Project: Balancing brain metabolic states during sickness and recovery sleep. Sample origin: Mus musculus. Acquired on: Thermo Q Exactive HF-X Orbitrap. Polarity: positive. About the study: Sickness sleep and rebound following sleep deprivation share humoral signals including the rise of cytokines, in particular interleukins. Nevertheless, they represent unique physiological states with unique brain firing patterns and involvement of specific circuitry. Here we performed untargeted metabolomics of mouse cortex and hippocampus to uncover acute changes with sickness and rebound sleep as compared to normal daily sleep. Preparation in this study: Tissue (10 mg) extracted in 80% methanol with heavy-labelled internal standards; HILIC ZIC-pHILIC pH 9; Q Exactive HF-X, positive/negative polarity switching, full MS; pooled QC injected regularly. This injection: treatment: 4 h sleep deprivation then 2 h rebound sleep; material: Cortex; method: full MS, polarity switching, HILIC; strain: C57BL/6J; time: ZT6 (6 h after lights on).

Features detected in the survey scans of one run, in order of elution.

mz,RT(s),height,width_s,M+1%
124.0969,8,1.6e6,6,-
239.1388,13,4.7e6,24,-
132.1019,13,1.2e6,9,-
85.0760,16,1.5e6,3,-
112.0869,16,4.7e5,9,-
98.0712,20,9.1e5,5,-
110.0712,20,4.5e5,8,-
212.0901,22,3.8e5,39,-
104.0705,24,5.6e6,3,-
118.0862,25,3.2e6,13,-
135.1015,30,2.7e6,40,-
85.0760,30,4.5e5,5,-
104.0705,31,6.2e6,6,-
112.0869,34,5.0e5,5,-
110.0713,34,4.4e5,5,-
125.0709,38,3.6e6,21,-
194.0845,39,4.9e6,21,-
239.1389,39,4.8e6,21,-
118.0862,39,3.4e6,61,-
212.0891,39,3.4e5,70,-
132.1019,40,1.3e6,6,-
85.0760,46,1.3e6,3,-
110.0712,46,5.6e5,5,-
132.1019,49,1.2e6,13,-
124.0969,53,1.8e6,6,-
85.0760,54,1.5e6,7,-
103.0866,54,3.6e5,9,-
98.0713,55,9.0e5,6,-
112.0869,55,5.7e5,5,-
110.0713,55,5.1e5,10,-
122.0713,55,3.3e5,10,-
126.1026,55,2.8e5,7,-
97.0760,55,2.7e5,7,-
125.0709,60,3.4e6,6,-
114.0662,60,1.3e6,27,-
132.1019,61,1.3e6,13,-
85.0760,66,2.6e6,5,-
103.0866,66,8.7e5,5,-
112.0869,66,5.9e5,5,-
84.0556,66,5.5e5,5,-
110.0713,66,5.4e5,5,-
97.0760,66,3.8e5,5,-
239.1389,69,4.6e6,19,-
194.0845,70,5.2e6,16,-
98.0713,71,1.3e6,5,-
140.0819,71,4.8e5,5,-
122.0713,71,4.3e5,6,-
73.0760,71,3.1e5,10,-
125.0822,71,2.4e5,10,-
671.3104,73,8.0e5,8,34
860.5413,73,3.6e5,9,58
867.5163,73,3.5e5,8,63
212.0904,73,3.4e5,9,-
212.1010,73,3.3e5,58,-
688.3368,73,2.9e5,8,-
674.4834,73,2.9e5,8,-
384.5818,73,2.8e5,6,64
890.6383,73,2.7e5,7,-
577.5186,74,3.9e6,8,38
475.2969,74,2.6e6,7,28
884.5430,74,2.1e6,8,69
361.2734,74,1.2e6,9,22
492.3234,74,1.0e6,8,33
766.5585,74,8.9e5,8,47
672.3418,74,7.4e5,7,26
655.3157,74,7.2e5,8,31
688.4988,74,6.3e5,9,43
816.5747,74,5.5e5,8,47
692.5220,74,4.8e5,8,38
419.2342,74,4.2e5,7,-
263.0078,74,2.9e5,7,-
653.2997,74,2.8e5,8,-
551.5031,74,2.7e5,7,-
290.1890,74,2.6e5,10,-
810.5277,74,2.6e5,9,-
363.1715,74,2.5e5,9,-
575.5029,74,2.5e5,6,-
363.2889,74,2.4e5,9,-
627.5345,76,5.9e6,9,44
599.5031,76,3.3e6,8,38
339.2892,76,2.6e6,13,22
788.5431,76,2.6e6,8,45
625.5188,76,2.1e6,8,37
515.2895,76,1.6e6,8,29
651.5344,76,1.5e6,10,52
551.3340,76,1.3e6,9,32
834.5274,76,1.2e6,8,48
880.5120,76,1.0e6,8,51
352.2972,76,7.9e5,8,22
603.5345,76,7.7e5,10,39
92.9476,76,6.4e5,8,-
840.5745,76,5.7e5,8,62
82.9892,76,5.2e5,8,-
337.2734,76,4.8e5,9,-
434.7798,76,4.7e5,9,-
92.9486,76,3.8e5,7,-
483.3677,76,3.6e5,8,-
360.2565,76,3.1e5,7,-
856.5112,76,2.8e5,8,43
532.3160,76,2.5e5,6,-
790.5588,77,2.5e6,7,51
904.5904,77,2.0e6,7,52
812.5431,77,1.4e6,8,47
887.5647,77,7.6e5,8,50
876.5590,77,7.4e5,7,53
902.5752,77,7.3e5,7,48
469.3286,77,6.7e5,8,24
762.5271,77,6.3e5,7,47
532.3394,77,6.3e5,9,27
605.5504,77,5.6e5,9,49
346.2738,77,4.9e5,4,-
808.5113,77,4.2e5,7,52
518.4049,77,3.9e5,8,-
227.1277,77,3.9e5,8,-
859.5325,77,3.7e5,7,-
557.2871,77,3.6e5,6,-
93.0591,77,3.1e5,7,-
311.2578,77,2.8e5,14,-
343.1987,77,2.8e5,6,-
568.3603,77,2.7e5,7,-
649.3471,77,2.7e5,4,-
548.3343,78,1.6e6,9,27
293.1908,78,9.6e5,13,-
449.1484,78,7.0e5,7,24
520.3030,78,6.8e5,8,-
546.3187,78,4.9e5,7,33
554.3070,78,4.5e5,9,-
511.3028,78,4.4e5,7,-
466.1750,78,4.0e5,7,-
322.2739,78,3.7e5,6,-
588.3652,78,2.6e5,7,-
272.2218,79,5.3e6,7,13
504.3082,79,7.5e5,8,-
530.3238,79,5.2e5,7,-
560.3343,79,3.9e5,8,-
296.2218,79,3.6e5,4,-
544.3398,79,2.5e5,6,-
159.0763,80,5.0e6,4,-
295.1902,80,1.1e6,7,-
623.5032,80,6.2e5,10,43
562.3500,80,6.0e5,6,-
271.2266,80,2.9e5,4,-
774.5427,81,4.8e6,8,52
750.5438,81,4.3e6,8,53
107.0489,81,3.7e6,4,-
752.5590,81,3.6e6,8,45
790.5378,81,3.3e6,8,58
724.5271,81,3.1e6,8,48
728.5578,81,3.1e6,9,53
702.5426,81,2.1e6,7,42
744.5538,81,1.9e6,9,55
740.5223,81,1.9e6,9,50
315.1952,81,1.5e6,8,19
718.5376,81,1.0e6,10,-
112.0869,81,8.5e5,6,-
740.3677,81,8.2e5,4,-
417.1586,81,7.1e5,7,-
756.5895,81,6.3e5,6,-
293.6923,81,3.9e5,7,-
621.3101,82,4.2e6,7,35
119.0851,82,2.4e6,4,-
581.2417,82,2.2e6,8,36
712.4528,82,2.1e6,8,39
455.1807,82,2.1e6,6,-
638.3362,82,1.9e6,8,39
70.9217,82,9.5e5,6,-
205.1223,82,8.7e5,9,-
72.8135,82,6.5e5,4,-
118.2962,82,6.2e5,7,-
70.9223,82,5.5e5,6,-
610.1840,82,5.1e5,6,-
538.1622,82,3.9e5,7,-
79.4952,83,5.0e6,7,-
363.1910,83,4.6e6,8,16
663.4532,83,4.0e6,8,38
178.6149,83,3.4e6,7,-
79.4960,83,3.0e6,7,-
70.8102,83,3.0e6,7,-
178.6174,83,3.0e6,7,-
72.7020,83,2.4e6,7,-
531.2737,83,2.1e6,8,35
70.8108,83,2.0e6,7,-
141.0658,83,1.7e6,9,-
536.1650,83,1.7e6,11,-
72.7026,83,1.5e6,8,-
178.8657,83,1.5e6,8,-
178.8682,83,1.3e6,8,-
657.3743,83,1.2e6,14,54
746.4580,83,1.2e6,4,-
601.3119,83,1.1e6,6,-
219.1740,83,1.0e6,8,-
159.3243,83,1.0e6,7,-
678.3316,83,9.8e5,7,-
548.3004,83,9.3e5,8,-
159.3263,83,8.5e5,7,-
79.6067,83,8.5e5,6,-
641.3793,83,8.5e5,4,-
163.1117,83,8.1e5,21,-
163.5808,83,7.1e5,8,-
219.1702,83,6.5e5,6,-
